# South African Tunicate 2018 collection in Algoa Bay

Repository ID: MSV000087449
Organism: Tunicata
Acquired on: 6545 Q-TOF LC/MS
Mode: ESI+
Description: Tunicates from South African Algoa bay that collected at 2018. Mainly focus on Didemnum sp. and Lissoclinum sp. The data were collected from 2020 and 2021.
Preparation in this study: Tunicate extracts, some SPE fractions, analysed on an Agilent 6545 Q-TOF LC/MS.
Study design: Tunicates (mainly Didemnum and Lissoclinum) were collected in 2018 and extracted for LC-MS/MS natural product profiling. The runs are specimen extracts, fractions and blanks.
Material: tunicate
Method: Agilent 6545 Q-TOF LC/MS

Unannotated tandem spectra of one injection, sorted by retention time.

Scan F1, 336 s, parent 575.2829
575.2841 100
102.0667 11
264.1201 10
133.0873 10
383.1778 8
85.1003 8
268.9662 6
249.1441 3
475.0020 3
471.2489 3
497.3354 2
512.2792 1
335.2845 1
259.0165 1

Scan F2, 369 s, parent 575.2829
575.2853 100
266.0668 54
505.2012 33
455.3316 31
159.1131 28
246.8952 24
359.0534 22
243.1169 20
406.2195 17
451.3033 13
406.2988 8
505.3338 7
279.0732 7
510.3904 6
321.0120 3

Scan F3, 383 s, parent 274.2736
274.2711 100
212.2352 36
71.0857 29
231.1685 25
256.2585 19
135.0799 18
57.0686 14
123.1154 11
106.0932 2

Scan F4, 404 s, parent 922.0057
922.0106 100
789.9869 20
259.9307 8
233.9562 7
677.9671 7
321.9278 6
320.2225 6
875.5776 4
453.9439 3
827.3641 3
197.1888 3
884.3290 2
234.1259 2
341.9443 2
745.5638 2
232.9205 2
820.5729 2
321.9488 1

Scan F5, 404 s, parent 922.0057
922.0103 100
789.9911 49
321.9284 43
565.9578 28
677.9725 24
89.0604 23
436.9417 22
72.0865 19
678.9807 16
73.0452 16
613.9625 16
566.9668 16
790.9990 14
185.0742 13
288.0028 12
674.5356 11
454.9298 10
129.9398 9
68.9704 7
606.9512 7
158.9462 7
197.9498 6
454.9589 6
791.9440 4
431.9463 4
655.9736 4
413.1890 4
802.4106 4

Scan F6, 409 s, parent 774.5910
774.5920 100
89.0606 65
90.0612 51
57.0702 51
309.1888 49
87.0415 48
133.0869 48
757.5516 42
177.1094 33
693.0454 33
243.1506 31
547.3283 29
758.5659 29
299.2908 26
397.2399 26
591.5706 25
439.2336 22
293.1476 19
212.2408 16
638.2789 16
759.5609 16
760.5450 14
491.3324 14
300.3007 13
343.3146 11
73.0662 11
466.8576 8
467.2781 7

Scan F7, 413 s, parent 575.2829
575.2876 100
67.0557 39
319.0375 36
87.0428 33
456.3345 30
85.0990 28
455.3292 19
457.3363 17
495.3252 16
239.0837 15
246.0856 13
454.5287 7

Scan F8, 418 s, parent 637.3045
637.3058 100
581.2407 73
582.2454 22
583.2418 22
133.0844 19
603.2999 10
89.0578 8
526.1809 7
337.0342 6
73.0665 5
582.5714 5
438.1653 5
311.2935 4
527.1884 3
309.1934 3

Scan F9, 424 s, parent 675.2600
581.2408 100
525.1796 49
233.1877 36
393.0848 35
469.1167 33
85.1001 28
57.0712 27
399.0720 27
167.0799 24
337.0215 23
309.2789 21
342.1808 15
526.1763 14
507.3271 11
184.0745 10
295.1092 9
504.3040 8
192.0928 8
342.0175 8
74.0587 5
205.1574 5
638.3029 4
393.3256 4

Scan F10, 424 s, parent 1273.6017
637.3059 100
1273.6001 54
638.3073 51
581.2404 12
582.2407 5

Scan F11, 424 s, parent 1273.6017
637.3055 100
638.3075 43
581.2428 24
582.2448 11
639.3121 8

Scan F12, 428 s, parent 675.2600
675.2606 100
637.3052 15
124.0794 15
97.1007 8
221.1365 7
175.1286 6
510.9645 4
645.2773 4
579.4381 2
537.1201 1
545.3414 1

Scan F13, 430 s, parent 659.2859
659.2837 100
133.1340 12
144.0697 11
459.2775 10
292.2263 7
369.1702 6
264.1313 5
321.1833 4
275.9910 4
654.5084 4
313.1963 3
617.3531 2
523.3569 2
462.3410 2
459.2556 1
443.2513 1

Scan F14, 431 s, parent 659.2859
659.2866 100
221.1394 13
462.2874 7
459.3582 6
283.6975 5
620.3034 5
133.0878 4
642.4950 3

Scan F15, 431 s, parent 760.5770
177.1115 100
760.5716 95
721.2561 75
89.0577 45
89.0733 40
714.3760 39
123.0965 38
727.4089 36
73.0656 34
753.4705 31
743.5533 28
727.4585 27
89.0987 22
87.0419 22
548.3340 22
493.3839 20
568.4471 17
668.8430 15
681.3915 13
329.3036 13
712.6024 12
744.5533 10
602.8488 10
223.1554 8
441.2528 8
745.5531 7
469.3310 5

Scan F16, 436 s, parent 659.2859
659.2877 100
221.1369 23
328.2003 19
549.3331 16
208.1397 15
219.1197 9
314.1853 8
631.3163 8
649.3282 7
599.3721 7
167.1089 7
238.1632 6
91.0611 6
627.1234 3
548.6904 3
474.4088 3
404.2274 3
139.0706 2
642.4781 1

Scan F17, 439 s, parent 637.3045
581.2413 100
637.3071 83
582.2457 22
525.1759 16
469.1140 10
283.2010 9
69.0683 8
583.2520 8
577.5502 5
283.2532 5
621.1406 5
597.1981 4

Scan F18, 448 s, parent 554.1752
355.0690 100
356.0694 64
371.0982 47
371.2261 43
89.0598 42
223.0645 40
282.0504 32
281.0489 32
372.1034 23
358.0670 22
327.2001 21
373.0991 20
256.2650 20
297.0771 19
157.9927 19
177.1124 18
73.0466 17
133.0851 17
224.0622 15
377.1916 14
267.0010 13
169.1967 12
184.0727 12
445.1116 10
357.0734 10
343.0110 10
227.0636 10
312.2940 9

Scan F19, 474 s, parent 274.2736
274.2719 100
102.0889 20
88.0762 17
87.0423 16
93.0694 16
71.0869 14
62.0591 14
70.0657 11
212.2383 11
71.0488 9
189.1608 8
221.1193 7
106.0857 5

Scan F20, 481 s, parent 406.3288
89.0589 100
406.3260 82
360.3253 76
195.1232 56
221.1758 51
208.9527 38
249.1797 37
145.0977 32
90.0629 29
58.0630 25
87.0418 25
250.1740 24
163.0980 20
133.0822 17
100.1097 13
300.2843 8
353.2102 5
379.3048 4

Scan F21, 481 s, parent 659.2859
659.2872 100
642.5763 50
631.3789 37
631.2724 31
616.4533 26
641.4387 22
331.2286 21
133.0838 18
311.2377 17
279.1405 12
645.4076 10
572.4152 9
607.3964 8
255.1221 7
369.1983 5

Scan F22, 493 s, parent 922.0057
922.0095 100
106.9647 13
680.3168 10
283.2608 7
319.9323 7
705.4546 7
677.9691 7
238.9602 4
723.3842 4
600.2434 4
560.2396 4
111.1154 3
787.1260 3
678.9619 3
789.9755 3
501.3966 2
796.5829 2
729.4821 2
600.3528 2
782.5812 1
567.2849 1

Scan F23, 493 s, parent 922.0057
922.0024 100
57.0698 52
789.9870 50
807.9997 45
95.0097 40
566.9647 30
147.0644 30
565.9595 25
433.9347 21
677.9791 18
790.9785 17
451.9540 14
228.9120 14
673.5153 14
475.2058 12
601.2092 11
267.0134 11
578.3693 11
251.2753 10
226.0774 8
563.9614 8
545.9502 6
791.3336 6
165.9402 6
678.9829 5
236.9579 5
790.6005 5
790.2781 5

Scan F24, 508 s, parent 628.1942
355.0692 100
371.1020 48
356.0683 41
223.0625 38
372.1014 27
281.0506 25
373.0970 18
73.0467 13
430.0888 13
224.0643 10
357.0645 8
341.0153 8
445.1219 8
342.0167 7
207.0334 7
429.0868 6
266.9985 6
223.0358 6
299.1637 5
374.0950 5
297.0791 5
225.0688 4

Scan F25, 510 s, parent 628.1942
355.0689 100
371.1015 82
356.0715 61
223.0642 54
372.1007 45
357.0669 30
73.0464 25
341.0171 19
429.0877 18
297.0791 16
373.1006 15
281.0498 14
224.0626 13
266.9986 12
430.0868 12
431.0832 11
445.1183 11
282.0509 9
343.0148 9
447.1163 9
446.1188 9
207.0334 7
358.0641 7
342.0215 7
147.0636 7
298.0827 6
133.0851 6
225.0604 6

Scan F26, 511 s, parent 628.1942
371.1006 100
223.0632 81
355.0696 81
356.0705 54
372.1009 36
373.0978 26
357.0679 24
281.0496 22
445.1184 21
73.0464 20
429.0877 20
297.0823 17
431.0882 12
298.0837 11
430.0911 11
224.0643 10
225.0599 9
446.1204 9
374.0964 9
341.0169 9
447.1173 8
282.0532 8
266.9986 7
177.1107 6
207.0310 6
342.0170 5
415.2520 4

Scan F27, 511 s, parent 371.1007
73.0467 100
133.0125 18
250.9682 13
55.0552 13
251.9643 12
222.9348 11
206.9928 10
248.9881 9
70.0652 9
190.9987 8
249.9917 8
179.9665 7
134.0150 7
251.9877 6
235.9436 5
224.9321 5
74.0468 5
80.0515 5
204.9781 4
205.0150 4
192.9788 4
58.0229 4

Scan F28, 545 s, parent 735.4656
577.3326 100
375.0372 47
266.1068 47
253.0696 46
59.0493 38
240.0538 33
283.2608 31
396.3322 30
365.1646 29
265.1402 28
491.2567 27
699.4397 26
405.2287 25
393.1995 23
407.1991 22
377.2274 21
297.3380 20
146.0577 19
505.2787 17
393.2226 15
719.4028 15
223.0568 15
422.2179 14
311.2989 11
184.0682 11
450.2513 10
447.2302 9
408.2031 9

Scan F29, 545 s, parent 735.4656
55.0555 100
109.1027 79
242.1584 68
59.0498 66
181.0442 30
365.1546 30
253.0684 26
513.9641 19
377.2279 16
213.0918 10
283.2605 7

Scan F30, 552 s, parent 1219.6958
1219.6910 100
519.1300 24
429.0887 15
445.1233 8
725.3491 8
1171.2726 6
1184.7964 5
963.2380 4
503.1024 4

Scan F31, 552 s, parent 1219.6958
1219.6957 100
1173.6763 24
281.0486 10
619.2985 10
956.9633 9
921.6364 8
1127.6718 7
446.1247 6
234.1162 5
603.8560 4
1098.4797 3

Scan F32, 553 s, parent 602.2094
73.0459 100
207.0298 30
75.0430 16
121.0999 14
209.0306 13
208.0368 11
249.9868 11
74.0497 10
324.2644 10
283.0452 10
190.9964 7
202.1581 6
314.2798 6
407.3568 5
107.0844 5
200.1416 5
500.3636 4

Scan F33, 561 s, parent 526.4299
133.0850 100
327.1993 75
89.0598 50
177.1120 25
165.0930 20
511.3911 18
179.1271 17
221.1382 14
191.1043 14
222.1244 10
364.0092 10
509.4112 10
288.2539 8
382.3337 8
511.3380 8
185.1347 8
510.4240 7
455.2275 6
399.3214 6
239.1561 5
328.2033 5

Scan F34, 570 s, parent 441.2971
228.0933 100
148.1106 91
203.8065 86
107.0726 66
231.1902 55
215.0874 40
205.0979 39
70.0647 39
331.3161 27
314.1933 19
78.0434 15
202.1587 9

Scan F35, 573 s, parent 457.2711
101.0575 100
119.0850 86
235.0521 46
87.0467 43
135.0797 28
240.2325 21
133.0838 21

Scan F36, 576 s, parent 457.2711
125.0939 100
89.0611 89
321.2095 72
348.1742 65
137.1346 63
147.0636 56
81.0666 25
315.1797 20
347.1734 14
291.1206 10

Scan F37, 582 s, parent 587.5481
587.5435 100
283.2614 92
81.0688 48
69.0704 38
179.1158 21
159.0777 21
85.0642 18
573.1258 18
307.2412 16
447.3918 10
123.1115 10
240.2333 10
544.3438 9
254.1851 8
247.2047 6
572.5079 6
449.3723 5
209.1922 5
309.1689 5
219.2080 4
130.1615 4

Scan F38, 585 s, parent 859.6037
95.0860 100
184.0710 95
113.0575 58
442.2992 52
73.0295 46
441.3002 42
477.3184 31
725.2551 20
379.2748 14
81.0711 14
748.3074 13
429.2613 11
245.1312 6

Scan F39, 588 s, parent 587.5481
587.5534 100
283.2609 20
284.2630 20
297.2784 13
478.3492 11
434.3474 9
553.3456 8
463.3044 8
181.1562 7
478.2960 7
353.2695 7
130.1576 6
127.0758 6
227.0388 6
255.2312 6
460.9415 2
551.5420 1

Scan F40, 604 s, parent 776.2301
281.0517 100
266.9987 74
341.0194 67
73.0462 67
343.0128 43
223.0638 33
355.0699 27
357.0687 25
356.0688 22
147.0787 18
282.0470 16
268.9925 14
356.0833 13
278.2108 13
417.0341 13
267.9990 12
175.0646 10
169.1185 9
344.0101 9
342.0181 8
371.0969 8
149.0452 7
147.1389 7
283.0502 7
579.5387 6
210.0241 6
445.1278 5
373.1013 5

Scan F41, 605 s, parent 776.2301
371.1003 100
355.0692 55
372.1016 55
429.0901 47
281.0506 36
445.1190 32
223.0628 30
446.1221 28
447.1180 21
297.0823 18
374.0978 18
503.1062 17
431.0872 13
282.0511 13
373.1016 12
430.0849 12
341.0190 12
504.1087 11
266.9998 11
357.0656 9
356.0732 9
342.0179 6
415.0338 6
224.0653 6
221.0826 5
299.0794 5
167.0549 5
505.1114 5

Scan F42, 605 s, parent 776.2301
73.0465 100
355.0695 79
341.0160 73
281.0508 72
266.9980 38
356.0683 37
223.0649 36
342.0193 28
357.0682 24
282.0515 21
147.0644 20
343.0137 16
207.0337 14
267.9996 13
224.0641 10
74.0477 10
268.9947 9
429.0912 9
283.0488 8
326.9664 8
269.9806 8
284.0446 7
75.0439 7
344.0177 6
221.0840 5
209.0353 5
415.0347 5
181.1587 4

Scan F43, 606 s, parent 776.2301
371.1006 100
355.0694 59
281.0500 47
445.1193 42
372.1009 42
429.0887 33
373.0988 25
297.0815 24
446.1205 23
223.0626 17
356.0698 15
503.1061 15
504.1060 13
357.0667 11
341.0165 11
505.1060 10
149.0455 10
431.0860 10
430.0922 9
447.1180 9
282.0524 9
342.0178 7
298.0820 6
224.0672 5
283.0505 5
299.0829 4

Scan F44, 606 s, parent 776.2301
355.0691 100
73.0465 98
341.0186 62
281.0504 56
266.9984 53
356.0703 37
147.0646 34
342.0174 32
223.0628 30
343.0137 23
357.0692 17
282.0501 17
267.9967 15
283.0494 12
149.0452 12
207.0320 9
224.0639 9
74.0484 8
415.0362 7
268.9972 6
148.0658 5
225.0625 5
372.1022 5
429.0897 5
297.0804 5

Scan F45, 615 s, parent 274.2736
274.2720 100
57.0690 78
106.0837 63
212.2353 45
149.0205 34
102.0907 23
150.0286 23
257.2668 16

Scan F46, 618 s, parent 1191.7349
1191.7268 100
558.1155 14
663.3332 9
1058.8102 7
729.5001 5
338.1955 5

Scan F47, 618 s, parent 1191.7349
1191.7427 100
241.1974 27
145.1190 18
1103.7384 16
563.3498 15
1102.7474 15
1099.7244 13
435.3086 7
745.6216 6
599.1691 5
820.5331 3
819.4884 1

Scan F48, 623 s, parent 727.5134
727.5082 100
119.0852 48
115.0724 46
277.1984 33
505.5170 32
178.9987 28
555.4207 19
687.4574 6
516.3845 5
445.2639 5

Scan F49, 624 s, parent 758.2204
429.0902 100
355.0705 82
357.0617 69
432.0766 51
281.0484 49
356.0660 44
415.0338 36
340.2885 35
504.1011 33
295.1022 32
183.0623 30
207.0298 30
282.0449 28
341.0263 27
485.2323 23
505.0995 23
573.3904 21
342.0205 20
758.2167 20
213.1375 20
221.0856 19
632.4342 19
503.1021 16
489.0472 13
490.0621 12
509.4142 11
723.6092 7

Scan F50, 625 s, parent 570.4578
57.0714 100
55.0545 97
400.3872 38
529.4570 24
147.1133 5

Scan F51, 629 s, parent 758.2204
281.0504 100
429.0865 61
503.1093 53
341.0164 43
758.2198 38
283.0484 33
505.1065 33
282.0510 30
73.0465 24
221.0856 24
355.0689 23
504.1068 23
431.0863 19
430.0885 16
356.0688 16
415.0380 13
342.0231 12
506.1092 12
743.1964 10
207.0326 10
416.0335 9
400.9835 8
295.1022 8
489.0404 7
147.0672 6
237.1244 6
177.0880 6
268.9955 5
